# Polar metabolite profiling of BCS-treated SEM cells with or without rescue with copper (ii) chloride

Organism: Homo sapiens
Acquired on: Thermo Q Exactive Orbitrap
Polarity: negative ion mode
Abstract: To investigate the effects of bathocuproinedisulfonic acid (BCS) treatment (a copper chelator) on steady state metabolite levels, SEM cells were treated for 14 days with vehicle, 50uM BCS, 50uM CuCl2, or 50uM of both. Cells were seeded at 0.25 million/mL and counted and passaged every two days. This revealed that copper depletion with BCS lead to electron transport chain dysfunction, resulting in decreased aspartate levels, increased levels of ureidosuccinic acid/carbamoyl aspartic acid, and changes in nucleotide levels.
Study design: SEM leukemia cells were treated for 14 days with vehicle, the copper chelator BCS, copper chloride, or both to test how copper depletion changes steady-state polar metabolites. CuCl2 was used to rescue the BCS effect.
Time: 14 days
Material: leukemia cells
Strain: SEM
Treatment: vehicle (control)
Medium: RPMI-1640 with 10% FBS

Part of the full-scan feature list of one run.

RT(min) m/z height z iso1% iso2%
14.33 350.861 1.5e5 1 28 -
14.36 117.929 1.9e5 - - -
14.38 272.883 7.9e5 - - -
14.41 192.912 1.6e5 - - -
14.43 273.883 1.7e5 - - -
14.43 116.929 1.8e6 - - -
14.43 195.906 4.7e5 - - -
14.43 196.903 1.4e5 - - -
14.46 91.022 1.7e6 - - -
14.46 301.051 1.1e5 - - -
14.48 163.074 4.3e5 - - -
14.48 178.060 2.8e5 - - -
14.51 131.083 1.1e6 1 5 -
14.51 195.086 6.2e5 1 9 -
14.51 369.199 2.1e5 1 16 -
14.51 156.078 1.2e5 - - -
14.53 205.095 3.0e5 - - -
14.53 235.079 2.1e5 - - -
14.53 379.207 1.9e5 - - -
14.53 187.071 1.0e5 - - -
14.56 138.094 3.9e5 - - -
14.56 154.062 2.3e5 - - -
14.56 182.109 1.1e5 - - -
14.58 293.176 1.0e6 - - -
14.58 166.054 6.3e5 - - -
14.63 144.111 1.1e5 - - -
14.66 89.024 5.8e5 - - -
14.76 166.054 6.4e5 - - -
14.86 166.054 6.6e5 - - -
14.89 209.009 1.2e5 - - -
14.96 166.054 6.7e5 - - -
14.96 135.971 9.8e4 - - -
15.11 381.970 2.2e5 - - -
15.19 166.054 6.9e5 - - -
15.24 89.024 6.3e5 - - -
15.24 155.947 1.1e5 - - -
15.27 154.948 1.0e6 - - -
15.27 381.988 1.2e5 - - -
15.30 166.054 6.7e5 - - -
15.40 213.982 1.2e5 - - -
